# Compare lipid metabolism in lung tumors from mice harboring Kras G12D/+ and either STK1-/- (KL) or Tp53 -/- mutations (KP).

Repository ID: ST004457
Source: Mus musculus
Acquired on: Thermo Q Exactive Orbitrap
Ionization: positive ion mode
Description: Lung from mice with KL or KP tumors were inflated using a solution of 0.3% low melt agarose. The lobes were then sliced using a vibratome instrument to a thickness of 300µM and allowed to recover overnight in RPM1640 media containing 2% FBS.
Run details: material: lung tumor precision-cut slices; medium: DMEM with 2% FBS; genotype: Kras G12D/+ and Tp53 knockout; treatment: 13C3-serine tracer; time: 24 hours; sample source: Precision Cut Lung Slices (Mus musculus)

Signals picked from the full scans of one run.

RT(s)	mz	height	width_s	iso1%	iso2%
925	1005.867	1.0e6	26	-	-
925	1399.965	9.4e5	7	-	-
925	894.693	7.2e5	6	-	-
925	957.858	3.9e6	26	66	-
925	699.678	3.0e6	16	50	-
925	1416.991	8.6e5	10	91	-
926	978.849	1.7e6	24	-	-
926	947.708	1.3e6	10	81	-
926	810.755	8.9e5	15	-	-
926	909.822	8.6e5	12	-	-
926	985.882	6.4e5	29	-	-
926	945.762	1.1e6	14	-	-
926	571.472	7.4e5	13	-	-
927	749.700	8.4e5	16	-	-
927	781.460	3.1e6	6	34	-
927	605.549	2.2e6	8	42	-
927	609.583	1.2e6	6	-	-
927	957.770	1.0e6	30	-	-
928	956.855	2.2e6	25	-	-
928	874.719	2.3e6	16	-	-
928	656.582	2.0e6	7	43	-
928	959.864	1.3e6	21	50	-
928	947.730	6.2e5	5	-	-
929	787.746	1.0e6	12	-	-
930	978.761	1.2e6	25	-	-
930	828.744	6.1e6	15	56	19
930	953.757	1.7e6	37	-	-
930	697.589	1.7e6	16	65	-
930	702.676	1.6e6	6	53	-
931	704.692	1.6e6	8	44	-
931	878.759	3.1e6	16	79	-
931	668.619	1.7e6	8	-	-
931	748.697	1.4e6	20	-	-
931	916.803	1.1e6	17	-	-
931	676.624	7.1e5	10	-	-
932	786.743	3.5e6	12	-	-
932	633.582	1.4e6	8	-	-
932	684.665	1.3e6	6	46	-
932	982.773	6.9e5	9	-	-
933	911.789	4.9e6	32	51	-
933	726.697	1.4e6	7	-	-
933	1493.022	1.2e6	8	91	-
933	895.703	1.2e6	4	-	-
933	668.714	1.1e6	6	56	-
933	625.519	1.0e6	8	43	-
934	824.682	7.7e5	16	-	-
934	664.700	6.6e5	7	-	-
934	674.642	1.6e6	7	62	40
934	1445.014	1.0e6	16	-	-
934	1510.406	6.9e5	6	97	71
934	634.585	6.7e5	9	-	-
934	683.674	6.3e5	5	-	-
935	658.680	1.7e6	6	-	-
935	1475.995	1.3e6	7	80	-
935	636.656	1.2e6	7	-	-
935	666.707	9.3e5	6	40	-
935	574.491	8.8e5	7	-	-
935	660.687	8.3e5	5	36	-
935	954.821	1.9e6	39	30	-
935	670.720	9.8e5	7	-	-
935	669.622	8.4e5	9	-	-
935	727.701	6.9e5	8	-	-
936	845.749	2.9e6	9	82	-
936	1425.981	2.5e6	12	-	-
936	823.679	9.6e5	20	-	-
936	672.727	8.9e5	7	-	-
936	815.554	6.6e5	8	-	-
936	1448.966	1.2e6	12	-	-
936	682.671	1.1e6	6	-	-
936	1427.987	1.1e6	9	-	-
936	659.683	7.8e5	6	-	-
937	694.641	3.6e6	16	28	-
937	1443.007	2.6e6	9	104	-
937	946.726	2.5e6	14	67	-
937	992.770	1.8e6	13	-	-
937	821.733	1.2e6	13	-	-
937	979.764	7.1e5	17	-	-
937	573.488	1.3e6	12	-	-
938	882.742	4.7e6	24	-	-
938	1711.473	6.2e5	4	-	-
939	1426.984	2.3e6	11	-	-
939	609.582	2.0e6	8	48	-
939	980.767	1.9e6	23	-	-
939	859.758	1.5e6	15	-	-
939	1447.963	1.4e6	13	-	-
939	1735.474	1.3e6	4	-	-
939	694.671	9.6e5	8	-	-
939	603.517	7.0e5	15	-	-
939	896.710	5.3e6	24	-	-
939	820.730	4.4e6	16	-	-
939	626.608	3.2e6	7	40	13
939	977.758	1.8e6	20	-	-
939	592.575	9.5e5	7	-	-
940	883.744	1.3e6	19	-	-
940	898.698	7.6e5	14	-	-
940	994.777	7.0e5	10	-	-
940	915.802	2.4e6	21	-	-
940	1734.531	1.0e6	5	57	-
940	1739.488	8.6e5	19	-	-
940	675.608	6.2e5	17	-	-
941	680.682	4.7e6	6	38	10
941	897.713	2.9e6	24	-	-
941	591.571	2.1e6	8	-	-
941	555.517	1.6e6	16	-	-
941	954.760	1.4e6	28	51	-
941	1737.479	1.0e6	16	-	-
941	983.838	6.8e5	7	-	-
941	1030.879	6.8e5	19	-	-
941	707.541	6.8e5	7	-	-
942	858.754	2.6e6	14	-	-
942	981.771	1.3e6	25	-	-
942	1004.768	7.5e5	7	-	-
942	879.732	4.4e6	25	-	-
942	978.822	3.7e6	19	-	-
942	1056.296	2.2e6	6	56	-
943	1054.297	2.1e6	6	-	-
943	905.792	2.1e6	9	79	-
943	855.745	1.2e6	10	-	-
943	780.708	1.0e6	6	-	-
943	682.598	8.3e5	6	-	-
944	903.784	1.3e6	4	-	-
944	1710.531	6.2e5	5	-	-
944	922.728	4.6e6	6	-	-
944	1055.298	2.3e6	6	-	-
944	917.802	2.0e6	24	61	-
944	936.833	2.0e6	28	-	-
944	602.513	1.7e6	15	-	-
944	899.860	1.7e6	17	68	76
944	1736.476	1.2e6	15	-	-
944	1738.483	8.9e5	14	-	-
945	666.667	2.1e6	7	18	-
945	1730.517	1.7e6	13	89	65
945	1781.537	1.1e6	7	-	-
945	999.813	6.1e6	20	57	-
945	888.823	5.4e6	18	-	-
945	893.700	3.2e6	28	84	-
945	902.781	1.5e6	8	-	-
945	980.829	8.1e5	9	-	-
945	903.874	7.4e5	14	-	-
945	815.554	6.6e5	13	-	-
946	923.731	2.9e6	4	32	-
946	672.665	1.2e6	7	67	-
946	895.847	2.2e6	16	-	-
946	931.816	2.1e6	23	-	-
946	992.900	7.8e5	32	-	-
946	1729.515	6.2e5	6	-	-
947	931.843	4.4e6	34	70	-
947	897.854	1.7e6	20	-	-
947	941.848	9.5e5	5	-	-
947	578.523	8.4e5	19	-	-
947	889.827	5.5e6	17	55	56
947	938.838	2.0e6	18	91	-
947	964.812	1.0e6	21	-	-
947	1786.492	7.3e5	14	86	94
947	945.721	7.1e5	27	-	-
947	1733.467	6.4e5	12	-	-
948	659.597	8.2e5	10	-	-
948	1704.512	6.5e5	8	-	-
948	920.761	1.9e6	10	37	-
948	690.676	1.9e6	7	49	-
948	1783.545	1.0e6	3	-	-
948	730.649	7.3e5	17	-	-
948	885.752	6.8e5	8	80	-
949	1018.777	3.5e6	13	-	-
949	930.839	3.4e6	26	-	-
949	929.749	2.8e6	37	-	-
949	937.836	2.7e6	20	-	-
949	893.841	2.1e6	18	84	-
949	898.857	1.6e6	13	-	-
949	924.736	1.1e6	6	-	-
949	940.846	9.5e5	21	-	-
949	919.808	7.7e5	21	-	-
950	623.504	9.2e5	7	-	-
950	1728.509	8.7e5	13	-	-
950	900.733	6.9e5	12	-	-
950	1780.533	6.4e5	15	-	-
950	956.809	6.2e5	8	-	-
950	935.829	3.4e6	25	-	-
950	943.716	2.1e6	35	69	-
950	930.815	1.8e6	20	-	-
950	1002.761	1.0e6	12	-	-
950	1711.473	8.8e5	13	-	-
950	1001.757	7.9e5	10	-	-
950	570.546	6.7e5	6	-	-
950	1710.532	6.7e5	10	-	-
951	1019.780	1.2e6	7	-	-
951	1021.726	1.1e6	12	89	-
951	1785.489	7.8e5	19	-	-
951	931.754	6.5e6	30	32	-
951	898.726	3.4e6	10	65	-
951	600.507	3.0e6	10	-	-
951	602.523	2.3e6	9	25	-
951	932.820	2.1e6	18	-	-
951	896.851	1.8e6	18	-	-
951	1475.987	1.8e6	10	-	-
951	967.818	1.2e6	9	50	-
951	965.808	9.9e5	7	-	-
951	955.806	8.3e5	13	-	-
951	888.762	7.0e5	19	-	-
951	581.532	6.9e5	16	-	-
